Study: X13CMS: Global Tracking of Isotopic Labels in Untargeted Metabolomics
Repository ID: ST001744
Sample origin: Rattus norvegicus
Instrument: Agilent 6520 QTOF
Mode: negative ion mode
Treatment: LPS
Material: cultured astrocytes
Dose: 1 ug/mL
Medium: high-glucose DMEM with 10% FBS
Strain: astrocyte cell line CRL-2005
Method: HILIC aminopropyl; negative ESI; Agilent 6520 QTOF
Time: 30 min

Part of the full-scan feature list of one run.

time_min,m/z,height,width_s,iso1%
15.73,1454.019,2.9e3,52,-
15.73,1273.000,2.8e3,76,-
15.73,1430.450,2.4e3,7,-
15.73,1145.012,2.3e3,8,-
15.75,1003.025,5.8e3,92,-
15.75,1254.466,3.2e3,18,-
15.75,1319.516,2.8e3,6,-
15.75,1375.000,2.8e3,54,-
15.75,1389.994,2.7e3,19,-
15.75,130.053,2.3e3,4,-
15.77,868.011,7.4e3,132,-
15.77,727.006,3.0e3,82,-
15.77,910.028,3.0e3,93,-
15.77,1360.514,2.6e3,11,-
15.78,1073.013,7.6e3,110,45
15.78,826.508,6.0e3,120,-
15.78,1154.515,5.5e3,100,-
15.78,1208.026,5.4e3,100,-
15.78,1020.504,4.9e3,143,-
15.78,1382.998,3.2e3,57,-
15.78,992.028,3.1e3,98,-
15.78,1539.996,2.9e3,15,-
15.78,1008.987,2.9e3,14,-
15.78,1347.480,2.7e3,14,-
15.78,1104.023,2.5e3,15,-
15.80,1060.990,7.3e3,150,-
15.80,991.521,5.4e3,116,-
15.80,1184.501,3.9e3,135,-
15.80,703.004,3.4e3,97,-
15.80,1469.986,3.3e3,114,98
15.80,1199.996,3.2e3,83,-
15.80,1546.999,2.8e3,41,-
15.80,1126.523,2.6e3,51,-
15.80,673.987,2.4e3,6,-
15.81,937.491,4.8e3,171,-
15.81,1429.991,4.7e3,129,-
15.81,903.998,3.8e3,155,-
15.81,1482.004,3.1e3,86,-
15.81,744.504,2.9e3,95,-
15.81,951.027,2.9e3,64,-
15.81,1199.019,2.9e3,68,-
15.81,1274.004,2.7e3,66,-
15.81,1319.545,2.6e3,8,-
15.81,1253.475,2.3e3,9,-
15.81,1361.010,2.3e3,5,-
15.83,1277.521,4.3e3,93,-
15.83,1143.503,4.0e3,143,-
15.83,1068.000,3.3e3,143,-
15.84,1237.528,3.5e3,31,-
15.84,1238.009,3.2e3,102,-
15.84,1156.016,3.1e3,89,-
15.84,973.516,3.1e3,73,-
15.84,1371.518,2.9e3,13,-
15.84,921.524,2.9e3,57,-
15.84,1500.995,2.6e3,9,-
15.86,1195.010,8.2e3,108,-
15.86,799.037,7.7e3,141,-
15.86,950.521,5.5e3,119,-
15.86,797.517,5.4e3,95,-
15.86,1114.520,4.6e3,110,-
15.86,1376.978,3.6e3,139,-
15.86,1283.993,2.2e3,8,-
15.88,1224.496,4.0e3,118,101
15.88,1441.997,3.4e3,105,-
15.88,1033.027,3.1e3,53,-
15.88,932.515,3.0e3,71,-
15.88,1254.450,3.0e3,7,-
15.88,1062.508,2.7e3,8,-
15.88,1302.006,2.6e3,60,-
15.88,1487.982,2.6e3,12,98
15.88,1347.653,2.5e3,15,-
15.89,1101.495,5.0e3,133,-
15.89,979.503,5.0e3,141,45
15.89,868.520,4.6e3,125,-
15.89,1348.998,3.7e3,125,-
15.89,130.053,2.6e3,8,-
15.91,1059.991,8.5e3,147,-
15.91,1141.991,6.4e3,145,-
15.91,850.013,5.4e3,101,-
15.91,1019.493,5.4e3,150,-
15.91,1320.006,3.4e3,80,-
15.91,1273.668,2.5e3,11,-
15.91,1675.994,2.3e3,21,-
15.92,978.493,5.0e3,156,-
15.92,1060.494,5.0e3,145,-
15.92,1265.491,3.6e3,31,187
15.92,636.037,2.9e3,101,-
15.92,1458.982,2.9e3,113,94
15.92,1115.022,2.7e3,65,-
15.92,1456.998,2.6e3,21,-
15.92,1089.481,2.5e3,20,-
15.94,1236.013,7.1e3,107,-
15.94,1347.991,5.3e3,133,-
15.94,1102.503,5.1e3,140,-
15.94,1073.522,5.0e3,115,-
15.94,827.522,3.8e3,99,-
15.94,586.972,3.7e3,10,-
15.94,1307.997,3.1e3,95,105
15.94,1523.999,3.0e3,73,-
15.94,1336.457,2.9e3,19,-
15.94,882.032,2.9e3,29,-
15.94,1416.982,2.8e3,93,-
15.94,1186.012,2.6e3,10,-
15.94,1339.990,2.5e3,55,-
15.94,963.525,2.5e3,15,-
15.95,1277.006,6.4e3,111,-
15.95,1155.011,5.7e3,113,-
15.95,1170.975,3.7e3,155,-
15.95,1401.005,3.6e3,85,-
15.95,1336.436,2.6e3,12,-
15.95,1539.002,2.5e3,8,-
15.95,36.967,2.5e3,17,-
15.95,1360.998,2.4e3,7,-
15.97,1183.994,7.4e3,135,-
15.97,978.989,6.7e3,161,61
15.97,1142.495,4.4e3,141,-
15.97,1335.982,4.1e3,140,-
15.97,1330.532,3.4e3,71,-
15.97,1278.524,3.1e3,55,-
15.97,1197.017,3.0e3,35,-
15.97,1227.010,3.0e3,86,-
15.97,1265.646,2.6e3,15,254
15.97,939.508,2.4e3,20,-
15.98,1224.990,5.2e3,140,-
15.98,554.034,2.9e3,89,-
15.98,1103.509,2.5e3,45,-
15.98,1212.469,2.5e3,11,-
15.98,1378.993,2.5e3,14,-
15.98,1048.480,2.4e3,19,-
15.98,1363.013,2.3e3,9,-
16.00,909.014,8.2e3,122,60
16.00,1155.524,4.0e3,109,-
16.00,1266.493,3.8e3,36,117
16.00,1044.523,3.1e3,72,-
16.00,192.066,3.1e3,24,-
16.00,1430.996,3.1e3,113,-
16.00,1239.005,2.7e3,82,-
16.00,1410.002,2.5e3,14,-
16.02,938.501,4.7e3,159,-
16.02,1307.504,3.2e3,70,-
16.02,1457.986,3.1e3,96,-
16.02,1363.998,2.9e3,74,-
16.02,1159.968,2.7e3,31,-
16.02,1232.000,2.6e3,34,-
16.03,1102.997,5.7e3,153,-
16.03,855.489,4.3e3,164,-
16.03,1476.987,3.1e3,88,-
16.03,1255.994,2.7e3,10,-
16.03,1530.984,2.4e3,10,-
16.05,1394.980,3.2e3,134,-
16.06,1211.004,2.9e3,29,-
16.06,1558.993,2.3e3,13,-
16.06,1096.517,2.3e3,4,-
16.06,1442.998,2.3e3,6,-
16.08,1032.521,5.0e3,119,-
16.08,1418.991,2.8e3,97,-
16.08,1342.002,2.5e3,16,-
16.08,783.025,2.2e3,8,-
16.09,1184.998,4.9e3,143,-
16.09,1253.979,4.6e3,160,-
16.09,1388.987,3.6e3,127,-
16.09,718.037,3.2e3,131,-
16.09,1503.986,2.5e3,6,-
16.11,937.992,1.0e4,175,-
16.11,896.987,6.7e3,167,-
16.11,1377.482,2.4e3,23,-
16.12,1019.992,9.6e3,161,-
16.12,1375.982,3.5e3,149,-
16.12,1495.007,2.5e3,16,-
16.14,1142.992,5.9e3,137,-
16.14,1211.982,4.6e3,153,-
16.14,913.955,2.5e3,4,-
16.14,1446.982,2.5e3,13,-
16.14,1486.977,2.4e3,33,-
16.16,895.988,8.3e3,166,-
16.16,215.078,2.9e3,17,-
16.16,1321.002,2.8e3,79,-
16.16,1007.476,2.5e3,8,-
16.16,1539.989,2.4e3,22,-
16.16,1311.982,2.2e3,9,-
16.17,1150.002,2.8e3,25,-
16.17,1389.501,2.6e3,22,-
16.17,869.028,2.6e3,6,-
16.17,777.066,2.5e3,11,-
16.17,1212.474,2.4e3,16,-
16.19,1020.993,7.0e3,176,-
16.19,1074.024,2.9e3,52,-
16.19,1253.473,2.7e3,15,-
16.19,1403.000,2.5e3,49,-
16.19,1454.003,2.5e3,14,-
16.19,1367.990,2.4e3,14,-
16.22,1212.978,4.4e3,150,-
16.22,1294.978,4.3e3,142,-
16.22,1266.492,3.4e3,38,-
16.22,1172.483,3.3e3,83,-
16.22,1237.520,3.3e3,28,-
16.22,1327.999,2.4e3,19,-
16.22,1421.994,2.4e3,6,-
16.22,732.986,2.2e3,6,-
16.23,1144.002,3.2e3,103,-
16.23,1366.980,3.0e3,82,-
16.23,962.517,2.9e3,25,96
16.23,1405.970,2.9e3,96,-
16.23,1255.483,2.3e3,8,-
16.23,1171.480,2.2e3,8,203
16.25,1062.001,3.6e3,126,-
16.25,212.063,2.6e3,7,-
16.27,1089.975,4.8e3,170,-
16.27,1265.491,3.4e3,43,-
16.27,1459.984,2.4e3,14,-
16.28,1254.988,3.8e3,128,-
16.28,1322.968,3.5e3,162,-
16.28,1306.497,3.1e3,85,-
16.28,1219.999,2.5e3,12,-
16.30,786.019,4.4e3,77,-
16.30,1336.985,3.2e3,132,-
16.30,1363.982,2.5e3,16,-
16.30,1115.516,2.3e3,11,-
16.30,1359.528,2.3e3,8,-
16.30,850.514,2.2e3,14,-
16.31,1061.503,5.1e3,140,-
16.31,896.491,4.5e3,170,-
16.31,964.027,3.0e3,71,-
16.31,1377.986,3.0e3,109,-
16.31,1423.998,2.5e3,5,-
16.33,1294.464,2.7e3,14,-
16.33,910.508,2.3e3,8,-
16.33,1091.497,2.3e3,8,-
16.34,1129.981,4.4e3,162,104
16.34,1387.985,3.6e3,138,-
16.34,1404.968,3.0e3,158,-
16.34,1472.997,2.4e3,11,-
16.36,745.039,4.6e3,111,-
16.36,1062.506,2.9e3,25,-
16.36,1279.990,2.8e3,104,-
16.36,591.041,2.8e3,16,-
16.36,1330.998,2.7e3,26,-
16.36,1421.981,2.5e3,30,-
16.36,1197.012,2.4e3,8,-
16.38,1074.513,2.6e3,26,-
16.39,1225.998,3.1e3,114,-
16.39,1389.997,2.5e3,8,103
16.39,1004.525,2.4e3,5,-
16.41,1047.979,4.6e3,171,-
16.41,801.987,3.9e3,34,-
16.41,1104.020,2.8e3,53,-
16.41,212.059,2.8e3,8,-
16.41,1186.010,2.5e3,49,-
16.42,1284.981,3.0e3,81,92
16.42,1307.500,2.9e3,30,-
16.42,1045.523,2.5e3,11,-
16.44,1277.510,3.5e3,8,-
16.44,1281.993,3.4e3,90,-
16.44,951.508,2.5e3,8,-
16.45,586.967,3.9e3,22,-
16.45,1022.031,3.3e3,99,-
16.45,130.051,3.1e3,41,-
16.45,1254.466,3.1e3,14,-
16.45,1453.005,2.8e3,11,-
16.45,145.998,2.7e3,21,-
16.45,1034.517,2.6e3,13,-
16.45,1130.478,2.6e3,47,-
16.45,1296.480,2.6e3,19,-
16.45,1365.974,2.6e3,18,-
16.45,1255.490,2.5e3,8,102
16.45,992.509,2.4e3,26,-
16.45,1512.984,2.3e3,9,-
16.47,1131.985,3.5e3,161,-
16.47,556.010,2.9e3,6,-
16.47,1488.962,2.9e3,76,-
16.47,1448.977,2.6e3,18,-
16.47,1271.985,2.5e3,5,-
16.48,591.034,2.8e3,8,-
16.48,1024.001,2.5e3,12,-
16.50,1021.506,2.8e3,77,-
16.52,422.935,3.8e3,8,-
16.52,638.011,3.6e3,29,-
16.52,1268.006,2.8e3,73,-
16.52,1103.503,2.8e3,29,92
16.52,1351.972,2.7e3,20,-
16.52,1144.500,2.6e3,12,-
16.52,1395.984,2.4e3,6,-
16.53,252.045,6.5e3,60,-
16.53,720.005,3.9e3,45,-
16.53,1364.971,2.9e3,61,-
16.55,1131.485,3.5e3,159,-
16.55,1295.985,3.5e3,140,79
16.55,1089.474,2.8e3,69,-
16.55,1046.028,2.7e3,67,-
16.55,993.509,2.6e3,23,-
16.55,952.510,2.3e3,6,-
16.56,499.051,3.1e3,52,-
16.56,1257.985,3.1e3,128,-
16.56,1476.971,2.5e3,16,-
16.56,1034.513,2.4e3,6,-
16.58,1213.487,3.4e3,129,106
16.58,1171.480,2.6e3,21,-
16.58,951.020,2.5e3,9,-
16.58,1149.997,2.5e3,5,-
16.58,1389.987,2.5e3,8,-
16.58,1539.972,2.4e3,8,-
16.59,1252.974,3.7e3,156,-
16.59,1371.995,2.5e3,7,-
16.59,1449.971,2.4e3,5,-
16.61,939.502,2.7e3,43,-
16.61,1487.965,2.7e3,23,-
16.61,981.504,2.4e3,8,-
16.61,1253.474,2.4e3,16,123
16.63,1406.973,3.2e3,99,-
16.63,1256.986,2.5e3,10,-
16.63,1341.980,2.4e3,15,-
16.63,968.491,2.4e3,13,-
16.63,1009.491,2.4e3,20,-
16.64,340.933,4.1e3,35,-
16.64,1172.986,3.5e3,133,-
16.64,1339.984,2.7e3,16,-
16.64,1214.485,2.5e3,14,-
16.64,1522.981,2.3e3,6,-
16.64,1395.979,2.2e3,8,-
16.66,1088.975,4.3e3,152,-
16.66,882.028,2.8e3,61,-
16.66,591.043,2.5e3,8,-
16.66,1475.961,2.4e3,9,-
16.67,1022.500,2.7e3,26,-
16.69,1062.506,2.8e3,9,-
16.69,105.037,2.7e3,22,-
16.69,1212.476,2.6e3,17,-
16.70,918.059,2.6e3,7,-
16.70,898.505,2.6e3,9,-
16.70,1327.970,2.5e3,30,-
16.70,1023.995,2.3e3,9,-
16.73,801.990,4.2e3,37,-
16.73,1323.962,3.6e3,153,94
16.73,1248.991,2.6e3,33,-
16.73,1448.967,2.5e3,17,-
16.73,1214.992,2.3e3,8,-
16.73,858.497,2.2e3,7,-
16.75,814.985,5.2e3,177,-
16.75,1063.500,2.6e3,38,-
16.75,1336.468,2.6e3,37,-
16.75,1187.979,2.5e3,8,-
16.75,1352.956,2.3e3,8,-
16.77,774.506,3.5e3,85,-
16.77,997.992,3.1e3,58,-
16.77,1407.968,2.5e3,22,-
16.77,1054.984,2.3e3,5,-
16.78,856.500,4.5e3,159,-
16.78,815.503,3.7e3,127,-
16.80,938.991,8.2e3,188,-
16.80,897.501,4.7e3,157,-
16.80,967.984,3.9e3,129,-
16.80,940.500,2.8e3,38,-
16.80,953.961,2.5e3,13,-
16.80,1062.500,2.4e3,14,-
16.80,1272.982,2.4e3,16,-
16.81,263.067,5.0e3,105,-
16.81,449.057,3.4e3,65,-
16.81,777.057,3.4e3,103,-
16.81,1119.471,2.4e3,13,-
16.81,1378.974,2.3e3,15,-
16.83,858.051,6.6e3,111,-
16.83,1295.482,3.1e3,83,-
16.83,1434.959,2.7e3,20,99
16.83,812.031,2.7e3,23,-
16.83,192.066,2.6e3,11,-
16.83,1149.990,2.5e3,22,-
16.83,899.505,2.4e3,7,-
16.83,1132.496,2.3e3,10,-
16.84,508.074,7.6e3,99,-
16.84,1049.484,3.5e3,145,71
16.84,1090.481,3.5e3,145,77
16.84,786.520,2.7e3,20,-
16.84,732.982,2.7e3,17,-
16.84,837.073,2.6e3,25,-
16.84,1214.983,2.6e3,10,-
16.84,1010.486,2.4e3,10,-
16.84,1023.017,2.3e3,11,-
16.84,1340.960,2.3e3,7,-
16.84,1449.967,2.3e3,6,-
16.84,1354.972,2.3e3,8,-
16.86,695.060,4.4e3,107,-
16.86,940.040,4.4e3,103,-
16.86,202.047,3.5e3,43,-
16.86,1231.975,2.6e3,23,-
16.86,1297.983,2.4e3,14,-
16.86,880.510,2.3e3,8,-
16.88,345.067,3.6e3,26,-
16.88,673.077,3.2e3,25,-
16.88,1298.967,2.6e3,12,-
16.88,886.491,2.4e3,13,-
16.89,836.080,7.5e3,105,-
16.89,786.002,3.1e3,19,-
16.89,591.049,2.7e3,14,-
16.89,1336.478,2.7e3,23,-
16.89,981.510,2.4e3,6,-
16.89,1351.966,2.2e3,9,-
16.91,590.076,7.6e3,102,-
16.91,898.001,3.3e3,104,-
16.91,1243.976,2.8e3,70,-
16.91,1079.987,2.8e3,69,-
